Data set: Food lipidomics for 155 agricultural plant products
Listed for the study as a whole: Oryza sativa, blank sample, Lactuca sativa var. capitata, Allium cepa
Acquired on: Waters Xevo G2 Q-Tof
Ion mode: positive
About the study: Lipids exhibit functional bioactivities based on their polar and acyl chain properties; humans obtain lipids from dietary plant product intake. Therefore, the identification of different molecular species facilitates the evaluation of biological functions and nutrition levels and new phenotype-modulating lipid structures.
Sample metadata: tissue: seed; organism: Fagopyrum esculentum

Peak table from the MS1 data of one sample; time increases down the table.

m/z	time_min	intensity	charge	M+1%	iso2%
139.050	6.91	7.6e2	-	-	-
293.175	6.91	7.5e2	-	-	-
199.167	6.92	5.9e2	-	-	-
215.133	6.94	8.6e2	-	-	-
260.152	6.94	6.7e2	-	-	-
879.743	6.95	1.4e3	-	-	-
935.710	6.95	1.3e3	-	-	-
182.193	6.95	8.0e2	-	-	-
955.811	6.96	1.7e3	1	69	-
171.106	6.96	8.7e2	-	-	-
151.099	6.96	8.2e2	-	-	-
167.108	6.96	7.0e2	-	-	-
229.145	6.98	9.3e2	-	-	-
153.093	6.98	8.5e2	-	-	-
227.201	6.98	6.8e2	-	-	-
860.736	6.99	1.7e3	-	-	-
427.382	6.99	1.4e3	-	-	-
213.145	6.99	6.0e2	-	-	-
188.957	7.00	1.5e3	-	-	-
103.112	7.00	9.2e2	-	-	-
737.639	7.00	6.1e2	-	-	-
155.106	7.01	1.1e3	-	-	-
169.087	7.01	1.6e3	-	-	-
239.128	7.01	6.6e2	-	-	-
201.117	7.01	5.8e2	-	-	-
724.600	7.02	7.2e2	-	-	-
822.720	7.02	7.0e2	1	83	-
1044.997	7.02	6.9e2	-	-	-
246.174	7.02	6.0e2	-	-	-
519.291	7.03	8.6e2	-	-	-
685.633	7.03	8.5e2	-	-	-
422.329	7.03	8.3e2	-	-	-
737.669	7.03	7.1e2	-	-	-
211.099	7.03	7.0e2	-	-	-
205.085	7.03	6.8e2	-	-	-
738.671	7.03	6.3e2	-	-	-
209.115	7.03	5.8e2	-	-	-
188.959	7.04	1.8e3	-	-	-
720.647	7.04	1.7e3	-	-	-
700.652	7.04	1.3e3	-	-	-
721.593	7.04	1.0e3	-	-	-
861.724	7.04	9.6e2	-	-	-
201.113	7.04	8.0e2	-	-	-
947.794	7.04	7.0e2	-	-	-
209.120	7.04	6.3e2	-	-	-
709.665	7.05	1.6e3	-	-	-
960.837	7.05	6.2e2	-	-	-
129.102	7.05	1.3e3	-	-	-
960.810	7.05	8.1e2	-	-	-
101.060	7.05	6.9e2	-	-	-
690.641	7.05	6.1e2	-	-	-
197.116	7.05	5.8e2	-	-	-
881.746	7.06	9.4e2	-	-	-
171.150	7.06	1.2e3	-	-	-
185.118	7.06	1.1e3	-	-	-
741.697	7.06	9.3e2	-	-	-
269.252	7.06	7.5e2	-	-	-
157.091	7.06	6.6e2	-	-	-
941.791	7.06	6.1e2	-	-	-
713.614	7.07	9.2e2	-	-	-
410.385	7.07	8.4e2	-	-	-
724.652	7.08	8.1e2	-	-	-
702.627	7.08	7.8e2	-	-	-
130.159	7.08	7.2e2	-	-	-
167.109	7.08	6.0e2	-	-	-
199.174	7.08	5.9e2	-	-	-
193.147	7.08	9.8e2	-	-	-
675.597	7.08	6.6e2	-	-	-
171.104	7.08	6.6e2	-	-	-
701.609	7.09	1.7e3	-	-	-
409.385	7.09	1.5e3	-	-	-
911.742	7.09	1.3e3	-	-	-
718.533	7.09	1.2e3	-	-	-
190.961	7.09	1.1e3	-	-	-
239.125	7.09	1.0e3	-	-	-
229.139	7.09	8.2e2	-	-	-
195.135	7.09	7.3e2	-	-	-
747.610	7.09	7.0e2	1	57	-
907.286	7.09	6.6e2	-	-	-
909.795	7.09	6.2e2	-	-	-
717.512	7.09	6.1e2	-	-	-
869.730	7.09	1.9e3	-	-	-
726.679	7.09	1.6e3	-	-	-
129.104	7.09	1.5e3	-	-	-
921.736	7.09	1.3e3	-	-	-
908.778	7.09	1.2e3	-	-	-
941.800	7.09	7.7e2	-	-	-
519.299	7.09	6.7e2	-	-	-
937.744	7.10	1.0e3	-	-	-
927.701	7.10	6.6e2	-	-	-
716.521	7.11	1.4e3	-	-	-
767.703	7.11	1.2e3	1	59	-
702.617	7.11	7.9e2	-	-	-
829.727	7.11	6.6e2	-	-	-
908.242	7.12	1.4e3	-	-	-
717.574	7.12	1.1e3	1	64	-
444.405	7.12	1.0e3	-	-	-
906.258	7.12	1.0e3	1	85	-
905.790	7.12	9.1e2	-	-	-
151.097	7.12	7.6e2	-	-	-
103.112	7.13	1.1e3	-	-	-
727.674	7.13	8.0e2	-	-	-
693.632	7.13	7.8e2	-	-	-
171.108	7.13	6.6e2	-	-	-
918.810	7.13	9.8e2	-	-	-
942.807	7.13	8.6e2	-	-	-
661.602	7.13	8.1e2	-	-	-
856.776	7.13	7.9e2	-	-	-
927.778	7.15	1.9e3	1	86	-
940.790	7.15	1.2e3	-	-	-
842.759	7.15	6.7e2	1	55	-
911.715	7.18	1.2e3	-	-	-
169.088	7.18	1.2e3	-	-	-
907.678	7.18	1.1e3	1	60	-
897.756	7.18	8.5e2	-	-	-
934.708	7.18	7.6e2	-	-	-
817.607	7.18	7.3e2	-	-	-
869.693	7.18	7.2e2	-	-	-
215.130	7.18	7.2e2	-	-	-
237.184	7.18	6.4e2	-	-	-
855.742	7.20	1.9e3	-	-	-
904.787	7.20	8.4e2	-	-	-
901.521	7.20	7.5e2	-	-	-
253.141	7.20	5.9e2	-	-	-
931.804	7.21	1.6e3	-	-	-
918.722	7.21	1.3e3	-	-	-
933.689	7.21	7.7e2	-	-	-
847.301	7.23	9.9e2	-	-	-
825.751	7.23	9.4e2	-	-	-
171.101	7.23	7.0e2	-	-	-
255.199	7.23	5.9e2	-	-	-
937.727	7.25	1.2e3	-	-	-
117.090	7.25	6.1e2	-	-	-
157.087	7.27	8.9e2	-	-	-
193.143	7.27	7.4e2	-	-	-
213.152	7.27	6.6e2	-	-	-
958.825	7.28	1.8e3	-	-	-
881.758	7.28	1.2e3	1	75	-
909.775	7.28	6.7e2	1	48	-
891.812	7.29	9.0e2	-	-	-
883.694	7.31	1.1e3	-	-	-
909.814	7.31	9.1e2	-	-	-
711.653	7.31	6.9e2	-	-	-
833.588	7.33	1.4e3	1	63	-
763.692	7.33	7.6e2	-	-	-
255.159	7.33	7.5e2	-	-	-
195.127	7.33	6.3e2	-	-	-
818.606	7.35	1.4e3	-	-	-
197.081	7.35	1.4e3	-	-	-
919.808	7.35	1.2e3	-	-	-
840.683	7.35	1.2e3	-	-	-
938.781	7.35	8.1e2	-	-	-
894.795	7.35	7.2e2	-	-	-
841.699	7.35	6.3e2	-	-	-
826.668	7.36	1.7e3	-	-	-
897.761	7.36	8.8e2	1	49	-
183.106	7.36	6.6e2	-	-	-
884.693	7.36	6.0e2	-	-	-
863.731	7.37	1.1e3	-	-	-
960.831	7.37	9.8e2	-	-	-
420.319	7.37	9.8e2	-	-	-
866.773	7.39	1.3e3	1	40	-
958.791	7.39	8.7e2	-	-	-
867.788	7.39	8.5e2	-	-	-
207.161	7.39	6.9e2	-	-	-
251.186	7.41	1.7e3	-	-	-
710.653	7.41	1.0e3	-	-	-
600.568	7.41	9.7e2	-	-	-
151.097	7.41	7.8e2	-	-	-
800.747	7.43	1.8e3	1	47	-
936.709	7.43	1.4e3	-	-	-
928.803	7.43	1.2e3	-	-	-
801.740	7.43	1.0e3	-	-	-
718.530	7.43	7.2e2	-	-	-
714.499	7.43	6.5e2	-	-	-
962.818	7.43	6.5e2	-	-	-
902.782	7.45	1.7e3	1	84	38
958.810	7.45	1.2e3	-	-	-
1004.857	7.45	1.1e3	-	-	-
923.765	7.45	8.3e2	1	63	-
195.137	7.45	7.0e2	-	-	-
959.811	7.46	1.2e3	-	-	-
877.774	7.46	1.2e3	-	-	-
863.750	7.46	1.1e3	-	-	-
280.164	7.46	9.4e2	-	-	-
395.366	7.46	9.2e2	-	-	-
876.771	7.46	7.8e2	-	-	-
397.381	7.47	1.1e3	-	-	-
288.178	7.47	8.2e2	-	-	-
111.091	7.47	6.8e2	-	-	-
237.176	7.47	6.2e2	-	-	-
190.957	7.49	1.2e3	-	-	-
984.833	7.50	8.3e2	-	-	-
167.110	7.50	8.3e2	-	-	-
841.699	7.50	7.7e2	-	-	-
764.688	7.50	7.0e2	-	-	-
877.757	7.50	5.8e2	-	-	-
736.682	7.52	9.4e2	-	-	-
970.817	7.52	7.5e2	-	-	-
738.691	7.53	7.5e2	-	-	-
